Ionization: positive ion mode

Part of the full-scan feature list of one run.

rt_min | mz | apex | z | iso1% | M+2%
16.31 | 658.558 | 4.6e1 | - | - | -
16.31 | 659.571 | 3.6e1 | - | - | -
16.31 | 575.482 | 3.3e1 | - | - | -
16.31 | 533.442 | 2.6e1 | - | - | -
16.31 | 523.467 | 2.2e1 | - | - | -
16.32 | 596.558 | 6.1e1 | - | - | -
16.32 | 413.246 | 3.5e1 | - | - | -
16.32 | 657.551 | 3.4e1 | - | - | -
16.32 | 600.505 | 3.2e1 | - | - | -
16.32 | 677.618 | 3.0e1 | - | - | -
16.32 | 710.598 | 2.8e1 | - | - | -
16.32 | 549.484 | 2.7e1 | - | - | -
16.32 | 722.551 | 1.8e1 | - | - | -
16.33 | 534.458 | 4.4e1 | - | - | -
16.33 | 938.503 | 2.6e1 | - | - | -
16.33 | 903.633 | 1.9e1 | - | - | -
16.34 | 591.507 | 5.4e1 | - | - | -
16.34 | 589.505 | 3.9e1 | - | - | -
16.34 | 129.990 | 2.7e1 | - | - | -
16.34 | 701.614 | 2.4e1 | - | - | -
16.34 | 243.876 | 2.0e1 | - | - | -
16.35 | 538.485 | 5.9e1 | - | - | -
16.35 | 617.530 | 4.5e1 | - | - | -
16.35 | 603.520 | 3.3e1 | - | - | -
16.35 | 625.595 | 3.1e1 | - | - | -
16.35 | 586.485 | 3.0e1 | - | - | -
16.35 | 111.522 | 2.0e1 | - | - | -
16.35 | 140.995 | 1.9e1 | - | - | -
16.35 | 648.586 | 7.3e1 | - | - | -
16.35 | 621.563 | 4.9e1 | - | - | -
16.35 | 102.085 | 1.8e1 | - | - | -
16.35 | 515.317 | 1.7e1 | - | - | -
16.36 | 590.516 | 6.9e1 | - | - | -
16.36 | 672.583 | 5.0e1 | - | - | -
16.36 | 561.465 | 3.5e1 | - | - | -
16.36 | 539.497 | 3.2e1 | - | - | -
16.36 | 613.137 | 2.7e1 | - | - | -
16.36 | 724.632 | 2.2e1 | - | - | -
16.37 | 552.509 | 7.1e1 | - | - | -
16.37 | 663.603 | 4.2e1 | - | - | -
16.37 | 265.952 | 3.8e1 | - | - | -
16.37 | 706.637 | 3.2e1 | - | - | -
16.37 | 103.961 | 2.6e1 | - | - | -
16.37 | 639.620 | 2.4e1 | - | - | -
16.38 | 540.504 | 5.4e1 | - | - | -
16.38 | 690.620 | 5.1e1 | - | - | -
16.38 | 512.475 | 3.8e1 | - | - | -
16.38 | 680.663 | 3.3e1 | - | - | -
16.38 | 494.422 | 2.3e1 | - | - | -
16.38 | 740.635 | 2.1e1 | - | - | -
16.38 | 223.983 | 1.8e1 | - | - | -
16.38 | 499.468 | 1.1e1 | - | - | -
16.39 | 638.597 | 6.1e1 | - | - | -
16.39 | 612.135 | 6.1e1 | - | - | -
16.39 | 595.553 | 5.1e1 | - | - | -
16.39 | 631.540 | 4.6e1 | - | - | -
16.39 | 215.119 | 3.0e1 | - | - | -
16.39 | 139.992 | 2.8e1 | - | - | -
16.39 | 535.455 | 2.7e1 | - | - | -
16.39 | 147.932 | 1.4e1 | - | - | -
16.40 | 646.566 | 6.6e1 | - | - | -
16.40 | 660.583 | 6.5e1 | - | - | -
16.40 | 596.567 | 5.9e1 | - | - | -
16.40 | 616.525 | 5.9e1 | - | - | -
16.40 | 609.567 | 4.3e1 | - | - | -
16.40 | 651.599 | 3.6e1 | - | - | -
16.40 | 551.486 | 3.2e1 | - | - | -
16.40 | 638.166 | 2.2e1 | - | - | -
16.40 | 730.657 | 2.2e1 | - | - | -
16.40 | 754.669 | 1.4e1 | - | - | -
16.40 | 455.291 | 1.1e1 | - | - | -
16.40 | 610.571 | 7.1e1 | - | - | -
16.40 | 630.539 | 5.9e1 | - | - | -
16.40 | 676.610 | 5.6e1 | - | - | -
16.40 | 536.476 | 5.1e1 | - | - | -
16.40 | 624.600 | 4.8e1 | - | - | -
16.40 | 553.509 | 4.4e1 | - | - | -
16.40 | 565.506 | 4.2e1 | - | - | -
16.40 | 484.452 | 2.3e1 | - | - | -
16.40 | 723.629 | 1.6e1 | - | - | -
16.40 | 799.609 | 1.4e1 | - | - | -
16.40 | 749.661 | 1.3e1 | - | - | -
16.41 | 568.531 | 7.5e1 | - | - | -
16.41 | 607.538 | 4.9e1 | - | - | -
16.41 | 670.582 | 3.0e1 | - | - | -
16.41 | 716.638 | 2.6e1 | - | - | -
16.41 | 744.650 | 2.4e1 | - | - | -
16.41 | 571.449 | 1.8e1 | - | - | -
16.41 | 136.025 | 1.6e1 | - | - | -
16.41 | 613.589 | 1.2e1 | - | - | -
16.42 | 564.508 | 6.4e1 | - | - | -
16.42 | 619.555 | 4.0e1 | - | - | -
16.42 | 718.648 | 3.6e1 | - | - | -
16.42 | 226.940 | 3.5e1 | - | - | -
16.42 | 679.627 | 3.5e1 | - | - | -
16.42 | 653.626 | 2.2e1 | - | - | -
16.43 | 678.630 | 4.0e1 | - | - | -
16.43 | 512.483 | 3.2e1 | - | - | -
16.43 | 624.142 | 2.1e1 | - | - | -
16.43 | 793.469 | 2.0e1 | - | - | -
16.43 | 304.957 | 1.5e1 | - | - | -
16.43 | 515.317 | 1.5e1 | - | - | -
16.44 | 582.548 | 7.3e1 | - | - | -
16.44 | 611.136 | 6.9e1 | - | - | -
16.44 | 662.593 | 6.6e1 | - | - | -
16.44 | 560.471 | 4.2e1 | - | - | -
16.44 | 639.590 | 3.9e1 | - | - | -
16.44 | 640.613 | 2.8e1 | - | - | -
16.44 | 541.499 | 1.8e1 | - | - | -
16.45 | 574.482 | 4.3e1 | - | - | -
16.45 | 645.548 | 3.6e1 | - | - | -
16.45 | 265.951 | 3.4e1 | - | - | -
16.45 | 583.542 | 2.8e1 | - | - | -
16.45 | 304.964 | 1.6e1 | - | - | -
16.46 | 524.471 | 5.0e1 | - | - | -
16.46 | 567.518 | 3.8e1 | - | - | -
16.46 | 413.240 | 3.1e1 | - | - | -
16.46 | 549.477 | 2.7e1 | - | - | -
16.46 | 147.931 | 1.2e1 | - | - | -
16.46 | 648.580 | 6.7e1 | - | - | -
16.46 | 576.499 | 5.1e1 | - | - | -
16.46 | 548.472 | 4.6e1 | - | - | -
16.46 | 641.537 | 2.1e1 | - | - | -
16.46 | 758.678 | 1.8e1 | - | - | -
16.46 | 197.972 | 1.4e1 | - | - | -
16.47 | 144.984 | 7.5e1 | - | - | -
16.47 | 621.545 | 4.3e1 | - | - | -
16.47 | 553.500 | 3.6e1 | - | - | -
16.47 | 520.455 | 2.7e1 | - | - | -
16.47 | 215.119 | 2.1e1 | - | - | -
16.48 | 550.483 | 5.3e1 | - | - | -
16.48 | 616.535 | 4.6e1 | - | - | -
16.48 | 182.186 | 2.7e1 | - | - | -
16.48 | 613.477 | 2.5e1 | - | - | -
16.49 | 636.594 | 6.6e1 | - | - | -
16.49 | 674.602 | 4.9e1 | - | - | -
16.49 | 675.595 | 3.1e1 | - | - | -
16.49 | 537.470 | 3.0e1 | - | - | -
16.49 | 710.599 | 2.8e1 | - | - | -
16.49 | 573.463 | 2.5e1 | - | - | -
16.49 | 621.390 | 2.3e1 | - | - | -
16.49 | 723.587 | 1.5e1 | - | - | -
16.49 | 136.022 | 1.5e1 | - | - | -
16.49 | 626.158 | 1.5e1 | - | - | -
16.50 | 562.480 | 4.5e1 | - | - | -
16.50 | 659.567 | 3.5e1 | - | - | -
16.51 | 632.551 | 7.1e1 | - | - | -
16.51 | 603.521 | 3.7e1 | - | - | -
16.51 | 689.604 | 3.4e1 | - | - | -
16.51 | 577.493 | 3.2e1 | - | - | -
16.51 | 717.618 | 2.2e1 | - | - | -
16.51 | 482.438 | 1.8e1 | - | - | -
16.51 | 633.551 | 4.7e1 | - | - | -
16.51 | 524.478 | 4.6e1 | - | - | -
16.51 | 575.483 | 3.7e1 | - | - | -
16.51 | 522.466 | 3.4e1 | - | - | -
16.51 | 611.585 | 3.2e1 | - | - | -
16.51 | 712.625 | 3.0e1 | - | - | -
16.51 | 338.326 | 2.5e1 | - | - | -
16.51 | 492.427 | 1.8e1 | - | - | -
16.52 | 538.492 | 6.0e1 | - | - | -
16.52 | 565.496 | 4.5e1 | - | - | -
16.52 | 186.147 | 1.9e1 | - | - | -
16.53 | 526.488 | 4.8e1 | - | - | -
16.53 | 510.451 | 4.2e1 | - | - | -
16.53 | 226.945 | 4.0e1 | - | - | -
16.53 | 643.532 | 3.8e1 | - | - | -
16.53 | 146.981 | 3.8e1 | - | - | -
16.53 | 265.956 | 3.4e1 | - | - | -
16.53 | 215.124 | 3.0e1 | - | - | -
16.53 | 601.489 | 3.0e1 | - | - | -
16.53 | 496.447 | 2.9e1 | - | - | -
16.53 | 506.436 | 2.5e1 | - | - | -
16.53 | 471.298 | 2.5e1 | - | - | -
16.53 | 102.083 | 2.0e1 | - | - | -
16.53 | 430.887 | 1.5e1 | - | - | -
16.53 | 500.469 | 1.3e1 | - | - | -
16.54 | 637.581 | 4.6e1 | - | - | -
16.54 | 682.585 | 3.6e1 | - | - | -
16.54 | 670.562 | 3.5e1 | - | - | -
16.54 | 684.576 | 3.3e1 | - | - | -
16.54 | 613.488 | 3.2e1 | - | - | -
16.54 | 570.551 | 2.9e1 | - | - | -
16.54 | 217.096 | 1.6e1 | - | - | -
16.55 | 624.585 | 6.2e1 | - | - | -
16.55 | 591.516 | 5.6e1 | - | - | -
16.55 | 690.624 | 4.8e1 | - | - | -
16.55 | 661.582 | 4.7e1 | - | - | -
16.55 | 593.522 | 4.4e1 | - | - | -
16.55 | 642.530 | 3.3e1 | - | - | -
16.55 | 685.561 | 3.0e1 | - | - | -
16.56 | 596.566 | 6.1e1 | - | - | -
16.56 | 676.600 | 5.8e1 | - | - | -
16.56 | 534.459 | 3.9e1 | - | - | -
16.56 | 670.574 | 3.7e1 | - | - | -
16.56 | 553.511 | 3.5e1 | - | - | -
16.56 | 712.596 | 2.9e1 | - | - | -
16.56 | 547.453 | 2.4e1 | - | - | -
16.56 | 937.491 | 2.0e1 | - | - | -
16.56 | 391.267 | 1.9e1 | - | - | -
16.56 | 761.635 | 1.2e1 | - | - | -
16.57 | 618.545 | 7.6e1 | - | - | -
16.57 | 632.547 | 6.8e1 | - | - | -
16.57 | 602.511 | 5.1e1 | - | - | -
16.57 | 588.497 | 5.0e1 | 1 | 56 | -
16.57 | 576.507 | 5.0e1 | - | - | -
16.57 | 617.521 | 4.7e1 | - | - | -
16.57 | 563.476 | 4.2e1 | - | - | -
16.57 | 743.611 | 1.7e1 | - | - | -
16.57 | 469.899 | 1.4e1 | - | - | -
16.57 | 566.515 | 7.5e1 | - | - | -
16.57 | 621.558 | 5.1e1 | - | - | -
16.57 | 548.479 | 4.5e1 | - | - | -
16.57 | 102.132 | 3.0e1 | - | - | -
16.57 | 691.626 | 2.7e1 | - | - | -
16.57 | 625.485 | 2.7e1 | - | - | -
16.58 | 666.620 | 5.3e1 | - | - | -
16.58 | 652.615 | 4.8e1 | - | - | -
16.58 | 688.609 | 4.4e1 | - | - | -
16.58 | 610.142 | 2.6e1 | - | - | -
16.58 | 599.483 | 2.5e1 | - | - | -
16.58 | 681.557 | 2.4e1 | - | - | -
16.58 | 639.501 | 2.2e1 | - | - | -
16.58 | 184.981 | 1.8e1 | - | - | -
16.58 | 470.434 | 1.6e1 | - | - | -
16.58 | 573.475 | 1.5e1 | - | - | -
16.59 | 596.554 | 6.3e1 | - | - | -
16.59 | 265.952 | 5.3e1 | - | - | -
16.59 | 273.158 | 5.2e1 | - | - | -
16.59 | 532.425 | 2.9e1 | - | - | -
16.59 | 553.502 | 2.7e1 | - | - | -
16.59 | 514.492 | 1.8e1 | - | - | -
16.59 | 504.413 | 1.7e1 | - | - | -
16.60 | 564.499 | 6.4e1 | - | - | -
16.60 | 609.557 | 5.2e1 | - | - | -
16.60 | 688.601 | 5.0e1 | - | - | -
16.60 | 605.531 | 4.7e1 | - | - | -
16.60 | 716.631 | 3.0e1 | - | - | -
16.60 | 508.447 | 2.9e1 | - | - | -
16.60 | 471.290 | 2.4e1 | - | - | -
16.60 | 496.456 | 2.4e1 | - | - | -
16.60 | 799.593 | 1.9e1 | - | - | -
16.61 | 590.517 | 6.2e1 | - | - | -
16.61 | 672.584 | 4.4e1 | - | - | -
16.61 | 696.574 | 2.3e1 | - | - | -
16.61 | 511.466 | 2.2e1 | - | - | -
16.61 | 484.457 | 1.8e1 | - | - | -
16.61 | 170.092 | 1.8e1 | - | - | -
16.62 | 652.598 | 5.1e1 | - | - | -
16.62 | 700.610 | 2.9e1 | - | - | -
16.62 | 485.318 | 2.5e1 | - | - | -
16.62 | 904.649 | 1.8e1 | - | - | -
16.62 | 481.417 | 1.2e1 | - | - | -
16.62 | 722.630 | 3.2e1 | - | - | -
16.62 | 229.131 | 3.2e1 | - | - | -
16.63 | 656.542 | 4.4e1 | - | - | -
16.63 | 575.476 | 3.2e1 | - | - | -
16.63 | 661.593 | 3.1e1 | - | - | -
16.63 | 498.475 | 3.0e1 | - | - | -
16.63 | 586.475 | 3.0e1 | - | - | -
16.63 | 561.467 | 2.5e1 | - | - | -
16.63 | 589.491 | 2.4e1 | - | - | -
16.63 | 559.341 | 1.7e1 | - | - | -
16.63 | 782.676 | 1.5e1 | - | - | -
16.64 | 215.120 | 2.8e1 | - | - | -
16.64 | 558.447 | 2.5e1 | - | - | -
16.64 | 572.475 | 2.4e1 | - | - | -
16.64 | 469.887 | 1.9e1 | - | - | -
16.64 | 401.906 | 1.7e1 | - | - | -
16.65 | 576.497 | 7.0e1 | - | - | -
16.65 | 167.032 | 4.1e1 | - | - | -
16.65 | 706.628 | 3.8e1 | - | - | -
16.65 | 563.484 | 3.7e1 | - | - | -
16.65 | 560.467 | 3.3e1 | - | - | -
16.65 | 675.602 | 3.2e1 | - | - | -
16.66 | 596.565 | 7.1e1 | - | - | -
16.67 | 568.529 | 5.6e1 | - | - | -
16.67 | 494.436 | 1.7e1 | - | - | -
16.67 | 667.675 | 1.4e1 | - | - | -
16.68 | 595.547 | 5.5e1 | - | - | -
16.68 | 783.513 | 4.4e1 | - | - | -
16.68 | 630.530 | 5.3e1 | - | - | -
16.68 | 577.494 | 4.2e1 | - | - | -
16.68 | 430.875 | 2.0e1 | - | - | -
16.68 | 102.095 | 2.0e1 | - | - | -
16.68 | 903.648 | 1.8e1 | - | - | -
16.69 | 676.608 | 5.9e1 | - | - | -
16.69 | 603.508 | 4.5e1 | - | - | -
16.69 | 635.564 | 4.4e1 | - | - | -
16.69 | 691.618 | 3.5e1 | - | - | -
16.69 | 645.546 | 3.4e1 | - | - | -
16.69 | 673.576 | 3.0e1 | - | - | -
16.70 | 664.612 | 6.1e1 | - | - | -
16.70 | 610.570 | 6.0e1 | - | - | -
16.70 | 651.610 | 2.8e1 | - | - | -
16.70 | 547.465 | 2.6e1 | - | - | -
16.70 | 539.491 | 2.5e1 | - | - | -
16.71 | 614.511 | 5.0e1 | - | - | -
16.71 | 522.454 | 4.5e1 | - | - | -
16.71 | 103.962 | 1.8e1 | - | - | -
16.72 | 607.539 | 5.9e1 | - | - | -
16.72 | 581.530 | 4.9e1 | - | - | -
16.72 | 678.628 | 4.7e1 | - | - | -
16.72 | 182.188 | 2.8e1 | - | - | -
16.72 | 496.446 | 2.8e1 | - | - | -
16.72 | 482.429 | 1.9e1 | - | - | -
16.72 | 359.222 | 1.6e1 | - | - | -
16.72 | 575.358 | 1.4e1 | - | - | -
16.72 | 149.937 | 1.3e1 | - | - | -
16.73 | 568.535 | 6.9e1 | - | - | -
16.73 | 630.545 | 5.5e1 | 1 | 62 | -
16.73 | 548.473 | 4.9e1 | - | - | -
16.73 | 702.625 | 4.6e1 | - | - | -
16.73 | 647.581 | 3.9e1 | - | - | -
16.73 | 573.456 | 2.5e1 | - | - | -
16.73 | 436.323 | 2.3e1 | - | - | -
16.73 | 604.536 | 5.8e1 | - | - | -
16.73 | 633.563 | 4.9e1 | - | - | -
16.73 | 392.270 | 3.6e1 | - | - | -
16.73 | 740.637 | 2.3e1 | - | - | -
16.73 | 821.477 | 1.3e1 | - | - | -
16.74 | 610.575 | 7.2e1 | - | - | -
16.74 | 553.505 | 4.3e1 | - | - | -
16.74 | 686.591 | 3.8e1 | - | - | -
16.74 | 661.591 | 3.7e1 | - | - | -
16.74 | 628.517 | 3.2e1 | - | - | -
16.74 | 534.452 | 3.2e1 | - | - | -
16.74 | 599.465 | 3.1e1 | - | - | -
16.74 | 102.095 | 2.4e1 | - | - | -
16.74 | 498.458 | 2.2e1 | - | - | -
16.74 | 338.325 | 2.1e1 | - | - | -
16.74 | 304.963 | 2.1e1 | - | - | -
16.75 | 550.489 | 6.2e1 | - | - | -
16.75 | 674.591 | 5.7e1 | - | - | -
16.75 | 595.545 | 4.6e1 | - | - | -
16.75 | 605.524 | 4.5e1 | - | - | -
16.75 | 581.533 | 3.7e1 | - | - | -
16.75 | 537.473 | 3.3e1 | - | - | -
16.75 | 575.480 | 2.9e1 | - | - | -
16.75 | 698.593 | 2.9e1 | - | - | -
16.75 | 759.661 | 1.9e1 | - | - | -
16.76 | 633.552 | 5.4e1 | - | - | -
16.76 | 536.477 | 4.2e1 | - | - | -
16.76 | 588.497 | 3.8e1 | - | - | -
16.76 | 637.598 | 3.8e1 | - | - | -
16.76 | 684.580 | 3.4e1 | - | - | -
16.76 | 748.701 | 2.4e1 | - | - | -
16.77 | 549.474 | 4.1e1 | - | - | -
16.77 | 441.280 | 3.7e1 | - | - | -
16.77 | 186.143 | 1.9e1 | - | - | -
16.77 | 494.440 | 1.8e1 | - | - | -
16.77 | 877.632 | 1.2e1 | - | - | -
16.78 | 609.548 | 6.2e1 | - | - | -
16.78 | 621.554 | 5.6e1 | - | - | -
16.78 | 593.536 | 5.2e1 | - | - | -
16.78 | 226.943 | 5.1e1 | - | - | -
16.78 | 158.962 | 4.1e1 | - | - | -
16.78 | 560.474 | 3.5e1 | - | - | -
16.78 | 494.428 | 2.0e1 | - | - | -
16.79 | 526.487 | 4.0e1 | - | - | -
16.79 | 538.123 | 3.9e1 | - | - | -
16.79 | 651.597 | 3.8e1 | - | - | -
16.79 | 563.479 | 2.9e1 | - | - | -
16.79 | 506.432 | 2.2e1 | - | - | -
16.79 | 672.576 | 4.5e1 | - | - | -
16.79 | 718.618 | 3.7e1 | - | - | -
16.79 | 716.645 | 2.5e1 | - | - | -
16.79 | 585.469 | 2.2e1 | - | - | -
16.79 | 603.351 | 1.2e1 | - | - | -
16.80 | 579.507 | 4.8e1 | - | - | -
16.80 | 663.603 | 4.3e1 | - | - | -
16.80 | 577.501 | 4.2e1 | - | - | -
16.80 | 441.272 | 4.2e1 | - | - | -
16.80 | 520.448 | 2.4e1 | - | - | -
16.80 | 709.572 | 1.8e1 | - | - | -
16.81 | 537.129 | 7.1e1 | - | - | -
16.81 | 562.483 | 5.2e1 | - | - | -
16.81 | 649.581 | 3.8e1 | - | - | -
16.81 | 586.489 | 3.4e1 | - | - | -
16.81 | 508.443 | 3.3e1 | - | - | -
16.81 | 679.618 | 3.1e1 | - | - | -
16.81 | 504.433 | 1.2e1 | - | - | -
16.82 | 609.568 | 4.0e1 | - | - | -
16.82 | 542.081 | 2.6e1 | - | - | -
16.82 | 721.658 | 1.8e1 | - | - | -
16.82 | 197.969 | 1.5e1 | - | - | -
16.83 | 597.552 | 4.6e1 | - | - | -
16.83 | 534.459 | 3.8e1 | - | - | -
16.83 | 535.456 | 2.9e1 | - | - | -
16.83 | 734.625 | 1.9e1 | - | - | -
16.84 | 650.590 | 7.1e1 | - | - | -
16.84 | 662.600 | 6.5e1 | - | - | -
16.84 | 664.601 | 5.7e1 | - | - | -
16.84 | 640.553 | 4.5e1 | - | - | -
16.84 | 567.524 | 4.4e1 | - | - | -
16.84 | 441.278 | 4.3e1 | - | - | -
16.84 | 273.156 | 4.3e1 | - | - | -
16.84 | 702.605 | 4.2e1 | - | - | -
16.84 | 799.611 | 2.1e1 | - | - | -
16.84 | 518.427 | 2.0e1 | - | - | -
